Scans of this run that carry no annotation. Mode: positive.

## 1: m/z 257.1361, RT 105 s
257.137 = 100
241.107 = 15
240.160 = 8
223.991 = 5
223.133 = 7
223.096 = 8
222.946 = 6
221.118 = 11
199.098 = 7
198.238 = 6
194.082 = 10
191.068 = 7
177.091 = 7
165.091 = 12
163.076 = 10
155.823 = 5
137.096 = 7
121.102 = 7
121.065 = 6
119.086 = 10
115.879 = 6
112.862 = 7
111.081 = 9
111.044 = 7
109.065 = 7
99.044 = 11
97.065 = 6
95.085 = 7
93.070 = 8
91.892 = 14
84.081 = 6
83.049 = 6
81.070 = 8
70.066 = 6

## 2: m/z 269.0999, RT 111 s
269.100 = 100
252.122 = 3
217.086 = 2
193.123 = 2
173.159 = 2
165.091 = 2
164.092 = 2
126.055 = 3
125.060 = 2
121.065 = 6
119.086 = 3
118.069 = 2
103.039 = 3
97.968 = 2
95.049 = 2
88.076 = 3
84.081 = 2
72.060 = 2
70.065 = 2
58.066 = 3

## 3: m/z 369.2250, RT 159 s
369.225 = 100
352.180 = 3
351.213 = 5
351.179 = 8
207.066 = 4
189.127 = 3
179.107 = 3
161.132 = 3
153.092 = 3
151.076 = 3
149.096 = 3
138.092 = 5
137.097 = 4
135.081 = 5
133.102 = 6
130.087 = 4
127.087 = 6
125.096 = 3
123.081 = 5
121.065 = 6
120.081 = 4
119.086 = 3
111.081 = 4
111.044 = 4
110.072 = 3
109.065 = 3
107.086 = 5
107.049 = 3
105.070 = 4
99.044 = 4
95.049 = 4
86.097 = 10
85.065 = 5
81.070 = 5
70.066 = 4
67.055 = 3

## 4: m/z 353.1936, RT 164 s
353.193 = 100
337.177 = 1
335.144 = 4
334.200 = 1
253.129 = 1
216.102 = 3
214.053 = 2
192.066 = 2
161.096 = 1
153.091 = 1
149.096 = 2
137.096 = 2
135.081 = 1
133.101 = 1
126.091 = 2
125.096 = 3
123.081 = 2
123.044 = 2
121.101 = 2
121.065 = 1
119.086 = 2
109.065 = 2
107.086 = 3
107.049 = 2
105.070 = 1
99.081 = 1
99.044 = 2
97.065 = 1
95.086 = 2
95.049 = 2
86.097 = 2
85.065 = 2
81.070 = 2
79.055 = 1
71.050 = 1
70.065 = 2

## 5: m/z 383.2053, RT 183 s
383.204 = 100
365.194 = 8
347.186 = 5
338.205 = 5
260.127 = 7
189.128 = 5
183.102 = 5
182.082 = 5
170.118 = 6
165.091 = 8
153.091 = 6
151.112 = 5
151.076 = 5
147.081 = 5
145.101 = 6
141.091 = 5
137.096 = 5
135.081 = 8
133.101 = 5
133.065 = 5
127.076 = 7
125.096 = 7
123.081 = 9
123.042 = 7
109.101 = 6
109.065 = 10
107.086 = 7
105.070 = 7
101.060 = 6
99.044 = 13
97.065 = 6
95.086 = 8
95.049 = 8
93.070 = 9
85.065 = 7
81.070 = 7

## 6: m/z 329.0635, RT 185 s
329.063 = 100
311.185 = 15
311.128 = 17
295.154 = 19
293.175 = 39
281.175 = 22
275.165 = 19
267.159 = 25
263.165 = 15
257.042 = 46
239.032 = 49
231.102 = 21
217.050 = 48
209.118 = 24
195.102 = 20
183.102 = 19
167.107 = 42
157.134 = 23
149.096 = 34
139.076 = 22
137.096 = 35
125.096 = 50
123.081 = 18
121.101 = 26
119.086 = 20
111.081 = 23
109.101 = 17
109.065 = 18
107.086 = 37
107.049 = 17
99.044 = 23
97.065 = 16
95.086 = 18
93.070 = 17
86.097 = 32
81.070 = 21

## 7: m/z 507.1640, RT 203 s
507.164 = 100
391.115 = 28
275.201 = 30
180.103 = 13
177.055 = 13
174.092 = 17
165.091 = 19
163.112 = 18
163.076 = 11
159.117 = 18
155.107 = 11
149.097 = 14
147.118 = 14
139.112 = 14
139.037 = 18
137.097 = 13
137.060 = 13
133.102 = 15
125.097 = 25
123.117 = 21
123.081 = 20
121.102 = 24
119.086 = 18
109.101 = 32
109.065 = 14
107.086 = 28
105.070 = 13
99.081 = 16
99.044 = 19
95.086 = 32
95.049 = 12
93.070 = 27
91.891 = 16
89.060 = 20
85.065 = 11
81.070 = 29

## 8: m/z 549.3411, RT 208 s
549.342 = 100
530.032 = 8
322.184 = 7
236.149 = 13
217.814 = 8
183.793 = 8
183.102 = 8
180.102 = 18
177.055 = 12
175.076 = 8
167.086 = 8
149.096 = 9
149.060 = 13
139.076 = 8
137.060 = 12
135.081 = 9
133.065 = 14
125.097 = 17
123.081 = 9
123.044 = 8
121.990 = 7
121.101 = 9
119.086 = 10
109.101 = 14
109.065 = 11
107.085 = 15
107.049 = 10
99.080 = 7
95.086 = 11
95.049 = 15
93.070 = 12
91.891 = 12
85.065 = 9
83.049 = 7
81.070 = 15
72.081 = 9

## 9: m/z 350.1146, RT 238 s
333.205 = 100
332.257 = 33
331.154 = 53
315.180 = 35
314.146 = 32
313.144 = 76
309.112 = 41
227.128 = 37
189.112 = 37
174.121 = 38
173.118 = 40
171.102 = 33
165.091 = 42
159.101 = 35
157.101 = 33
155.107 = 35
153.091 = 47
151.076 = 44
149.096 = 41
147.081 = 37
145.102 = 34
145.086 = 38
125.096 = 54
123.081 = 54
121.101 = 67
109.101 = 72
109.065 = 50
107.086 = 62
102.092 = 63
97.065 = 59
95.086 = 83
93.070 = 74
91.891 = 57
84.081 = 39
81.070 = 55
67.055 = 46

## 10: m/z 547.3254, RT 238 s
547.326 = 100
529.316 = 13
345.168 = 9
295.021 = 7
177.056 = 8
151.112 = 10
149.096 = 7
149.060 = 7
137.060 = 10
133.065 = 8
125.096 = 18
121.101 = 14
119.086 = 16
111.081 = 9
109.101 = 7
109.065 = 10
107.049 = 8
99.044 = 9
95.086 = 13
93.070 = 8
91.891 = 17
85.065 = 9
83.049 = 12
71.050 = 7
59.050 = 10
58.018 = 6
55.055 = 7

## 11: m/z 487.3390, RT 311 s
487.339 = 100
447.453 = 8
326.864 = 6
324.366 = 6
284.742 = 7
193.032 = 14
165.091 = 7
149.097 = 9
149.060 = 9
121.101 = 7
109.101 = 9
105.053 = 6
95.086 = 11
93.070 = 8
93.062 = 6
91.893 = 9
91.890 = 10
83.086 = 9
83.049 = 9
81.070 = 15
70.047 = 6
69.070 = 10
57.070 = 5
50.023 = 5

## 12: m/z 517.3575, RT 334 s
517.352 = 100
462.520 = 6
398.980 = 7
320.824 = 7
302.970 = 7
300.929 = 6
285.735 = 7
274.264 = 6
259.801 = 6
210.148 = 6
194.915 = 6
137.133 = 5
137.046 = 7
119.086 = 11
116.111 = 5
109.101 = 8
109.065 = 6
107.086 = 7
105.070 = 5
91.891 = 10
69.967 = 6
60.991 = 6
53.930 = 5
52.984 = 4

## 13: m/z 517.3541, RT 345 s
517.352 = 100
505.496 = 7
416.511 = 9
409.923 = 7
323.256 = 9
233.154 = 10
188.926 = 7
163.038 = 7
150.133 = 6
107.876 = 8
104.107 = 6
91.052 = 7
80.049 = 9
50.917 = 6
50.055 = 5

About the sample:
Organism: Homo sapiens
Acquired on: Q Exactive
Study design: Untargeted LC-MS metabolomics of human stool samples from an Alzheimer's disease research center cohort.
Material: stool
Data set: U19 Stanford ADRC Samples
